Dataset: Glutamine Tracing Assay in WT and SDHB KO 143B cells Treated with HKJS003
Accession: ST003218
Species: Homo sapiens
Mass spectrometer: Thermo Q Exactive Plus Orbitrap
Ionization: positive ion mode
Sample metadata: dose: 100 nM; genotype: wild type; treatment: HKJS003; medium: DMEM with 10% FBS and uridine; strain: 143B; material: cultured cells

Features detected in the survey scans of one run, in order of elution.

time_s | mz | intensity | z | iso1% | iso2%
655 | 142.939 | 1.2e5 | - | - | -
655 | 523.972 | 8.9e4 | - | - | -
655 | 166.015 | 7.7e4 | - | - | -
655 | 250.069 | 4.5e4 | - | - | -
655 | 214.099 | 4.3e4 | - | - | -
655 | 552.002 | 4.1e4 | - | - | -
655 | 524.956 | 3.9e4 | - | - | -
655 | 253.079 | 3.8e4 | - | - | -
655 | 285.069 | 3.4e4 | - | - | -
655 | 91.071 | 3.4e4 | - | - | -
655 | 285.964 | 3.1e4 | - | - | -
655 | 213.094 | 2.7e4 | - | - | -
655 | 168.978 | 2.5e4 | - | - | -
656 | 530.034 | 1.8e5 | - | - | -
656 | 506.961 | 1.6e5 | - | - | -
656 | 183.965 | 7.4e4 | - | - | -
656 | 299.014 | 6.6e4 | - | - | -
656 | 164.921 | 5.9e4 | - | - | -
656 | 626.905 | 4.3e4 | - | - | -
656 | 178.159 | 3.6e4 | - | - | -
656 | 192.102 | 3.2e4 | - | - | -
656 | 152.100 | 2.9e4 | - | - | -
656 | 127.076 | 2.2e4 | - | - | -
657 | 202.997 | 5.7e4 | - | - | -
657 | 167.118 | 3.8e4 | - | - | -
657 | 604.922 | 3.7e4 | - | - | -
657 | 166.098 | 2.7e4 | - | - | -
659 | 258.110 | 1.7e5 | - | - | -
659 | 528.941 | 7.3e4 | - | - | -
659 | 279.101 | 3.4e4 | - | - | -
659 | 272.222 | 2.5e4 | - | - | -
659 | 150.027 | 2.4e4 | - | - | -
660 | 536.374 | 3.2e4 | - | - | -
660 | 322.090 | 3.1e4 | - | - | -
663 | 158.081 | 4.4e4 | - | - | -
663 | 331.007 | 4.2e4 | - | - | -
663 | 183.169 | 4.0e4 | - | - | -
663 | 285.200 | 3.0e4 | - | - | -
663 | 200.201 | 2.9e4 | - | - | -
663 | 120.056 | 2.5e4 | - | - | -
665 | 166.117 | 2.6e4 | - | - | -
666 | 96.081 | 4.0e5 | - | - | -
666 | 130.155 | 4.6e4 | - | - | -
666 | 526.432 | 4.2e4 | - | - | -
666 | 259.190 | 3.7e4 | - | - | -
666 | 313.176 | 3.5e4 | - | - | -
666 | 160.097 | 3.4e4 | - | - | -
666 | 341.060 | 3.0e4 | - | - | -
666 | 108.058 | 2.6e4 | - | - | -
666 | 123.092 | 2.5e4 | - | - | -
666 | 172.112 | 2.5e4 | - | - | -
668 | 322.993 | 1.3e5 | - | - | -
668 | 341.003 | 9.7e4 | - | - | -
668 | 406.949 | 5.2e4 | - | - | -
668 | 133.100 | 4.0e4 | - | - | -
668 | 87.094 | 3.4e4 | - | - | -
668 | 135.061 | 2.9e4 | - | - | -
668 | 234.222 | 2.8e4 | - | - | -
669 | 384.967 | 1.7e5 | - | - | -
669 | 422.952 | 3.8e4 | - | - | -
669 | 232.170 | 3.7e4 | - | - | -
669 | 164.128 | 3.2e4 | - | - | -
669 | 186.197 | 3.1e4 | - | - | -
669 | 141.066 | 2.9e4 | - | - | -
669 | 239.164 | 2.4e4 | - | - | -
671 | 362.985 | 2.3e5 | - | - | -
671 | 708.512 | 9.2e4 | - | - | -
671 | 386.061 | 6.9e4 | - | - | -
671 | 400.970 | 6.0e4 | - | - | -
671 | 130.154 | 5.4e4 | - | - | -
671 | 380.045 | 3.7e4 | - | - | -
671 | 446.028 | 3.1e4 | - | - | -
671 | 107.086 | 3.1e4 | - | - | -
671 | 124.059 | 3.0e4 | - | - | -
671 | 137.059 | 2.8e4 | - | - | -
671 | 182.118 | 2.7e4 | - | - | -
672 | 484.990 | 2.1e5 | - | - | -
672 | 483.992 | 1.2e5 | - | - | -
672 | 403.998 | 3.7e4 | - | - | -
672 | 222.149 | 3.1e4 | - | - | -
673 | 110.097 | 3.1e4 | - | - | -
673 | 114.055 | 2.8e4 | - | - | -
675 | 345.080 | 1.3e5 | - | - | -
675 | 340.063 | 1.1e5 | - | - | -
675 | 400.941 | 4.7e4 | - | - | -
675 | 440.963 | 4.7e4 | - | - | -
675 | 159.100 | 3.6e4 | - | - | -
675 | 460.950 | 3.3e4 | - | - | -
675 | 210.113 | 3.1e4 | - | - | -
675 | 97.040 | 3.0e4 | - | - | -
675 | 193.123 | 2.9e4 | - | - | -
675 | 183.138 | 2.7e4 | - | - | -
675 | 186.185 | 2.3e4 | - | - | -
676 | 150.078 | 3.1e4 | - | - | -
678 | 126.055 | 3.6e4 | - | - | -
679 | 158.081 | 2.5e4 | - | - | -
679 | 213.094 | 2.2e4 | - | - | -
681 | 374.031 | 5.7e4 | - | - | -
681 | 255.232 | 4.2e4 | - | - | -
681 | 216.123 | 2.3e4 | - | - | -
